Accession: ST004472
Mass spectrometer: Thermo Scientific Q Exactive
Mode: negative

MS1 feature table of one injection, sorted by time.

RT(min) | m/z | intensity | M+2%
16.65 | 128.045 | 1.6e4 | -
16.66 | 129.019 | 9.7e4 | -
16.66 | 198.917 | 7.3e4 | -
16.66 | 130.060 | 1.9e4 | -
16.67 | 276.895 | 6.3e4 | -
16.67 | 120.988 | 2.2e4 | -
16.67 | 200.936 | 1.7e4 | -
16.67 | 161.035 | 1.7e4 | -
16.67 | 158.082 | 1.6e4 | -
16.67 | 164.071 | 1.6e4 | -
16.67 | 159.965 | 1.3e5 | -
16.67 | 334.879 | 3.6e4 | -
16.69 | 141.071 | 6.2e4 | -
16.69 | 75.029 | 2.4e4 | -
16.69 | 112.999 | 1.7e4 | -
16.69 | 396.853 | 3.3e4 | -
16.69 | 454.838 | 2.8e4 | -
16.69 | 130.060 | 2.2e4 | -
16.70 | 295.995 | 1.9e4 | -
16.70 | 124.040 | 1.5e4 | -
16.72 | 85.029 | 8.3e4 | -
16.72 | 116.934 | 3.6e4 | -
16.72 | 314.905 | 1.2e5 | -
16.72 | 78.981 | 3.2e4 | -
16.73 | 130.051 | 1.8e4 | -
16.73 | 155.064 | 3.5e4 | -
16.73 | 126.951 | 3.2e4 | -
16.73 | 194.994 | 3.0e4 | -
16.73 | 95.011 | 2.6e4 | -
16.73 | 119.059 | 2.2e4 | -
16.73 | 121.073 | 2.1e4 | -
16.73 | 120.988 | 2.1e4 | -
16.73 | 75.029 | 2.0e4 | -
16.75 | 476.819 | 2.4e4 | -
16.75 | 77.015 | 2.5e4 | -
16.76 | 226.830 | 4.8e4 | -
16.76 | 313.004 | 1.6e4 | -
16.76 | 201.117 | 2.0e4 | -
16.77 | 127.015 | 1.5e4 | -
16.78 | 178.884 | 5.6e4 | -
16.78 | 116.983 | 4.3e4 | -
16.78 | 290.945 | 1.8e4 | -
16.78 | 358.869 | 1.8e4 | -
16.79 | 396.895 | 1.8e4 | -
16.79 | 103.040 | 7.7e4 | -
16.81 | 197.894 | 4.6e4 | -
16.81 | 126.859 | 3.8e4 | -
16.81 | 194.817 | 3.8e4 | -
16.81 | 94.951 | 3.1e4 | -
16.81 | 111.045 | 2.0e4 | -
16.81 | 205.035 | 1.9e4 | -
16.81 | 240.978 | 1.6e4 | -
16.81 | 256.950 | 3.3e4 | -
16.81 | 77.015 | 2.1e4 | -
16.81 | 184.954 | 1.8e4 | -
16.81 | 99.020 | 1.8e4 | -
16.82 | 97.000 | 1.0e5 | -
16.82 | 141.070 | 6.0e4 | -
16.82 | 155.063 | 4.4e4 | -
16.82 | 184.985 | 1.7e4 | -
16.82 | 194.992 | 4.2e4 | -
16.82 | 126.950 | 4.1e4 | -
16.82 | 352.849 | 3.5e4 | -
16.82 | 78.981 | 3.4e4 | -
16.82 | 95.010 | 3.2e4 | -
16.82 | 121.072 | 2.6e4 | -
16.84 | 218.942 | 4.0e4 | -
16.84 | 132.030 | 1.6e4 | -
16.84 | 96.939 | 9.6e4 | -
16.84 | 140.963 | 5.9e4 | -
16.84 | 194.818 | 4.3e4 | -
16.84 | 154.939 | 4.3e4 | -
16.84 | 126.859 | 3.9e4 | -
16.84 | 118.975 | 2.9e4 | -
16.84 | 74.988 | 2.4e4 | -
16.84 | 200.934 | 2.1e4 | -
16.84 | 456.845 | 1.7e4 | -
16.84 | 327.181 | 1.7e4 | -
16.85 | 238.957 | 1.8e4 | -
16.86 | 209.030 | 2.6e4 | -
16.86 | 416.020 | 1.6e4 | -
16.87 | 191.102 | 1.1e5 | -
16.87 | 96.999 | 9.4e4 | -
16.87 | 141.069 | 5.9e4 | -
16.87 | 77.015 | 2.9e4 | -
16.87 | 201.114 | 1.7e4 | -
16.87 | 113.061 | 1.6e4 | -
16.88 | 234.958 | 4.7e4 | -
16.88 | 274.872 | 9.8e4 | -
16.88 | 275.872 | 2.0e4 | -
16.88 | 295.995 | 1.8e4 | -
16.89 | 168.030 | 1.9e4 | -
16.90 | 294.831 | 2.0e4 | -
16.92 | 216.853 | 2.5e4 | -
16.92 | 294.971 | 1.8e4 | -
16.93 | 154.062 | 4.0e4 | -
16.93 | 77.015 | 2.2e4 | -
16.93 | 77.969 | 1.5e4 | -
16.94 | 237.952 | 1.1e5 | -
16.94 | 97.000 | 9.2e4 | -
16.94 | 194.993 | 4.4e4 | -
16.94 | 95.010 | 3.4e4 | -
16.94 | 119.058 | 2.8e4 | -
16.94 | 155.107 | 1.8e4 | -
16.96 | 274.880 | 5.9e4 | -
16.96 | 285.919 | 1.6e4 | -
16.96 | 77.015 | 2.2e4 | -
16.96 | 147.012 | 1.6e4 | -
16.98 | 126.859 | 4.0e4 | -
16.99 | 141.069 | 5.6e4 | -
16.99 | 155.062 | 4.3e4 | -
17.00 | 78.981 | 2.9e4 | -
17.00 | 418.325 | 1.7e4 | -
17.01 | 141.071 | 5.8e4 | -
17.01 | 126.950 | 4.1e4 | -
17.01 | 119.058 | 2.9e4 | -
17.02 | 342.917 | 5.2e4 | -
17.02 | 128.045 | 1.7e4 | -
17.02 | 302.957 | 2.3e4 | -
17.03 | 96.939 | 9.0e4 | -
17.03 | 154.940 | 5.0e4 | -
17.03 | 94.951 | 3.1e4 | -
17.03 | 120.987 | 2.4e4 | -
17.03 | 74.988 | 2.0e4 | -
17.03 | 200.173 | 1.7e4 | -
17.03 | 506.990 | 1.6e4 | -
17.03 | 450.947 | 1.5e4 | -
17.04 | 256.961 | 1.5e4 | -
17.05 | 259.924 | 2.0e4 | -
17.06 | 190.936 | 1.2e5 | -
17.06 | 187.097 | 1.7e4 | -
17.06 | 200.936 | 1.9e4 | -
17.06 | 154.928 | 1.6e4 | -
17.08 | 116.934 | 2.8e4 | -
17.08 | 372.948 | 1.6e4 | -
17.09 | 295.996 | 1.7e4 | -
17.11 | 141.071 | 5.7e4 | -
17.11 | 194.821 | 3.3e4 | -
17.12 | 298.918 | 1.8e4 | -
17.13 | 167.071 | 1.7e4 | -
17.13 | 223.133 | 1.6e4 | -
17.14 | 180.041 | 8.7e4 | -
17.14 | 77.015 | 2.1e4 | -
17.14 | 238.989 | 2.0e4 | -
17.14 | 390.868 | 1.7e4 | -
17.14 | 189.900 | 1.6e4 | -
17.15 | 167.983 | 3.6e4 | -
17.16 | 300.968 | 2.5e4 | -
17.16 | 161.035 | 1.8e4 | -
17.16 | 176.951 | 1.8e4 | -
17.17 | 77.014 | 1.9e4 | -
17.18 | 78.936 | 3.0e4 | -
17.19 | 154.940 | 5.0e4 | -
17.19 | 201.113 | 1.6e4 | -
17.19 | 77.969 | 1.9e4 | -
17.20 | 140.963 | 5.9e4 | -
17.20 | 126.859 | 4.4e4 | -
17.20 | 77.014 | 1.7e4 | -
17.22 | 191.105 | 1.0e5 | -
17.22 | 141.071 | 5.8e4 | -
17.22 | 155.064 | 4.9e4 | -
17.22 | 126.951 | 4.2e4 | -
17.22 | 119.059 | 3.1e4 | -
17.22 | 121.072 | 2.6e4 | -
17.22 | 75.029 | 2.2e4 | -
17.24 | 96.939 | 7.7e4 | -
17.24 | 97.000 | 6.7e4 | -
17.24 | 141.071 | 4.7e4 | -
17.24 | 151.061 | 2.9e4 | -
17.24 | 191.056 | 1.7e4 | -
17.25 | 173.118 | 1.6e4 | -
17.26 | 135.945 | 1.6e4 | -
17.27 | 191.103 | 9.5e4 | -
17.27 | 95.010 | 3.6e4 | -
17.27 | 78.981 | 2.7e4 | -
17.27 | 179.115 | 1.7e4 | -
17.27 | 194.991 | 3.3e4 | -
17.28 | 111.045 | 1.8e4 | -
17.28 | 200.943 | 2.5e4 | -
17.30 | 279.997 | 5.5e4 | -
17.30 | 278.999 | 5.4e4 | -
17.30 | 77.015 | 2.2e4 | -
17.30 | 157.976 | 2.0e4 | -
17.31 | 96.939 | 7.7e4 | -
17.31 | 154.940 | 4.9e4 | -
17.31 | 200.023 | 1.1e5 | -
17.32 | 124.984 | 6.8e4 | -
17.33 | 191.106 | 8.7e4 | -
17.33 | 155.064 | 4.4e4 | -
17.33 | 315.927 | 4.0e4 | -
17.33 | 232.924 | 3.3e4 | -
17.33 | 309.170 | 1.7e4 | -
17.33 | 124.040 | 1.6e4 | -
17.34 | 357.174 | 2.4e4 | -
17.35 | 141.068 | 4.8e4 | -
17.35 | 210.931 | 3.6e4 | -
17.37 | 140.963 | 5.8e4 | -
17.37 | 178.983 | 2.7e4 | -
17.37 | 237.992 | 2.2e4 | -
17.37 | 116.934 | 2.1e4 | -
17.37 | 147.012 | 1.6e4 | -
17.37 | 138.987 | 1.6e4 | -
17.38 | 154.940 | 5.1e4 | -
17.38 | 126.859 | 4.3e4 | -
17.38 | 118.975 | 3.1e4 | -
17.38 | 78.982 | 1.5e4 | -
17.39 | 96.939 | 7.9e4 | -
17.39 | 181.042 | 2.0e4 | -
17.39 | 94.951 | 3.6e4 | -
17.39 | 325.967 | 1.7e4 | -
17.41 | 96.999 | 7.3e4 | -
17.41 | 141.069 | 5.3e4 | -
17.41 | 352.212 | 3.6e4 | -
17.41 | 194.991 | 3.4e4 | -
17.41 | 168.980 | 2.6e4 | -
17.41 | 237.957 | 2.4e4 | -
17.41 | 111.045 | 2.1e4 | -
17.42 | 355.977 | 4.9e4 | -
17.42 | 197.993 | 3.0e4 | -
17.42 | 254.960 | 2.2e4 | -
17.42 | 336.898 | 1.7e4 | -
17.42 | 248.989 | 1.6e4 | -
17.44 | 173.004 | 2.6e4 | -
17.44 | 298.919 | 1.6e4 | -
17.44 | 157.005 | 6.0e4 | -
17.44 | 201.117 | 1.8e4 | -
17.45 | 191.103 | 9.5e4 | -
17.45 | 97.000 | 7.5e4 | -
17.45 | 141.071 | 5.5e4 | -
17.45 | 155.062 | 4.9e4 | -
17.45 | 126.950 | 4.1e4 | -
17.45 | 95.010 | 3.6e4 | -
17.45 | 119.058 | 3.0e4 | -
17.45 | 179.114 | 1.8e4 | -
17.45 | 148.973 | 2.0e4 | -
17.45 | 161.045 | 1.6e4 | -
17.46 | 190.934 | 1.0e5 | -
17.46 | 174.954 | 4.2e4 | -
17.48 | 156.005 | 1.1e5 | -
17.48 | 208.934 | 8.0e4 | -
17.48 | 96.939 | 7.3e4 | -
17.48 | 140.964 | 5.1e4 | -
17.48 | 154.941 | 4.5e4 | -
17.48 | 126.860 | 4.1e4 | -
17.48 | 118.976 | 2.9e4 | -
17.48 | 249.986 | 1.6e4 | -
17.49 | 250.981 | 3.2e4 | -
17.49 | 113.061 | 1.7e4 | -
17.49 | 190.937 | 1.0e5 | -
17.49 | 321.049 | 2.1e4 | -
17.50 | 198.954 | 1.6e4 | -
17.50 | 131.082 | 6.1e4 | -
17.51 | 141.069 | 4.3e4 | -
17.52 | 136.991 | 1.1e5 | -
17.52 | 194.817 | 3.8e4 | -
17.52 | 314.930 | 1.2e5 | -
17.52 | 190.934 | 1.2e5 | -
17.52 | 96.939 | 8.3e4 | -
17.52 | 140.963 | 5.8e4 | -
17.52 | 118.051 | 1.8e4 | -
17.52 | 138.987 | 1.6e4 | -
17.53 | 96.984 | 2.9e4 | -
17.53 | 82.041 | 1.7e4 | -
17.54 | 227.005 | 1.1e5 | -
17.55 | 198.990 | 2.2e4 | -
17.55 | 327.181 | 1.6e4 | -
17.55 | 137.027 | 5.6e4 | -
17.55 | 196.928 | 1.6e4 | -
17.56 | 197.902 | 2.4e4 | -
17.56 | 203.999 | 1.5e4 | -
17.58 | 141.069 | 4.9e4 | -
17.58 | 356.977 | 2.0e4 | -
17.58 | 128.045 | 1.6e4 | -
17.59 | 155.064 | 5.1e4 | -
17.59 | 141.055 | 2.1e4 | -
17.59 | 116.969 | 1.9e4 | -
17.59 | 240.870 | 1.6e4 | -
17.60 | 191.102 | 1.1e5 | -
17.60 | 201.114 | 1.8e4 | -
17.61 | 115.007 | 1.7e4 | -
17.61 | 220.970 | 1.8e4 | -
17.62 | 161.035 | 1.6e4 | -
17.63 | 273.883 | 1.2e5 | -
17.63 | 181.035 | 5.7e4 | -
17.63 | 96.977 | 7.9e4 | -
17.63 | 166.062 | 1.7e4 | -
17.64 | 194.990 | 4.3e4 | -
17.64 | 278.920 | 1.8e4 | -
17.65 | 132.900 | 1.6e4 | -
17.66 | 232.979 | 1.2e5 | -
17.66 | 316.888 | 2.2e4 | -
17.66 | 238.957 | 1.7e4 | -
17.66 | 90.019 | 1.5e4 | -
17.67 | 351.860 | 2.3e4 | -
17.67 | 121.072 | 2.2e4 | -
17.67 | 358.886 | 1.9e4 | -
17.67 | 189.900 | 1.6e4 | -
17.68 | 237.951 | 1.1e5 | -
17.68 | 284.919 | 5.9e4 | -
17.68 | 197.048 | 5.4e4 | -
17.68 | 300.931 | 2.1e4 | -
17.69 | 194.819 | 4.9e4 | -
17.69 | 270.888 | 3.7e4 | -
17.69 | 482.960 | 1.7e4 | -
17.69 | 221.066 | 1.7e4 | -
17.70 | 239.128 | 1.6e4 | -
17.70 | 201.117 | 1.9e4 | -
17.70 | 78.966 | 1.6e4 | -
17.72 | 238.950 | 5.0e4 | -
17.72 | 378.847 | 3.3e4 | -
17.72 | 97.000 | 8.5e4 | -
17.72 | 180.037 | 8.1e4 | -
17.72 | 194.993 | 4.5e4 | -
17.72 | 95.010 | 3.6e4 | -
17.73 | 77.015 | 2.2e4 | -
17.75 | 176.895 | 3.0e4 | -
17.75 | 184.994 | 1.7e4 | -
17.76 | 126.951 | 4.0e4 | -
17.76 | 197.020 | 1.9e4 | -
17.76 | 301.906 | 1.7e4 | -
17.77 | 350.860 | 7.4e4 | -
17.77 | 372.948 | 1.9e4 | -
17.78 | 97.000 | 8.7e4 | -
17.78 | 135.945 | 1.8e4 | -
17.79 | 104.035 | 1.7e4 | -
17.80 | 301.869 | 1.6e4 | -
17.81 | 246.950 | 4.5e4 | -
17.81 | 177.903 | 2.1e4 | -
17.81 | 216.853 | 2.0e4 | -
17.81 | 164.071 | 1.7e4 | -
17.82 | 294.905 | 3.5e4 | -
17.82 | 145.098 | 9.1e4 | -
17.82 | 188.905 | 4.9e4 | -
17.82 | 74.988 | 2.3e4 | -
17.82 | 280.909 | 2.2e4 | -
17.82 | 165.055 | 1.6e4 | -
17.83 | 96.939 | 9.2e4 | -
17.83 | 213.149 | 1.7e4 | -
17.84 | 126.860 | 3.9e4 | -
17.84 | 191.106 | 1.3e5 | -
17.84 | 141.071 | 4.4e4 | -
17.84 | 155.064 | 4.2e4 | -
17.84 | 194.994 | 3.8e4 | -
17.84 | 126.951 | 3.7e4 | -
17.84 | 235.181 | 3.4e4 | -
17.84 | 416.020 | 2.1e4 | -
17.84 | 130.060 | 2.1e4 | -
17.85 | 154.940 | 4.9e4 | -
17.85 | 253.923 | 3.8e4 | -
17.85 | 78.936 | 3.1e4 | -
17.85 | 200.934 | 2.1e4 | -
17.85 | 396.895 | 1.7e4 | -
17.85 | 116.972 | 1.6e4 | -
17.86 | 111.045 | 2.2e4 | -
17.86 | 80.963 | 2.2e4 | -
17.86 | 122.024 | 4.8e4 | -
17.86 | 390.868 | 2.8e4 | -
17.86 | 138.970 | 1.7e4 | -
17.87 | 201.117 | 2.0e4 | -
17.89 | 415.017 | 6.5e4 | -
17.89 | 194.820 | 3.9e4 | -
17.89 | 270.934 | 3.7e4 | -
17.89 | 95.011 | 3.0e4 | -
17.89 | 78.982 | 2.8e4 | -
17.89 | 119.059 | 2.5e4 | -
17.89 | 336.927 | 2.1e4 | -
17.89 | 158.082 | 1.7e4 | -
17.89 | 113.015 | 1.6e4 | -
17.89 | 112.012 | 6.7e4 | -
17.89 | 118.976 | 2.8e4 | -
17.89 | 74.988 | 2.1e4 | -
17.89 | 272.923 | 2.0e4 | -
17.89 | 176.951 | 2.0e4 | -
17.89 | 521.982 | 1.7e4 | -
17.90 | 254.920 | 2.6e4 | -
17.90 | 96.938 | 9.1e4 | -
17.90 | 385.006 | 3.4e4 | -
17.90 | 390.959 | 2.6e4 | -
17.90 | 156.936 | 2.4e4 | -
17.90 | 158.989 | 1.6e4 | -
17.90 | 104.035 | 1.6e4 | -
17.91 | 193.026 | 7.6e4 | -
17.91 | 176.943 | 4.1e4 | -
17.91 | 334.879 | 3.6e4 | -
17.91 | 373.970 | 2.9e4 | -
17.91 | 356.897 | 1.7e4 | -
17.91 | 99.045 | 1.7e4 | -
17.92 | 97.000 | 9.9e4 | -
17.92 | 141.070 | 5.4e4 | -
17.92 | 155.062 | 5.0e4 | -
17.92 | 126.950 | 4.5e4 | -
17.92 | 194.992 | 4.3e4 | -
17.92 | 78.981 | 3.5e4 | -
17.92 | 121.071 | 2.6e4 | -
17.92 | 75.029 | 2.3e4 | -
17.92 | 394.846 | 1.7e4 | -
17.92 | 140.964 | 4.7e4 | -
17.92 | 154.941 | 4.3e4 | -
17.93 | 314.880 | 8.4e4 | -
17.93 | 236.902 | 5.8e4 | -
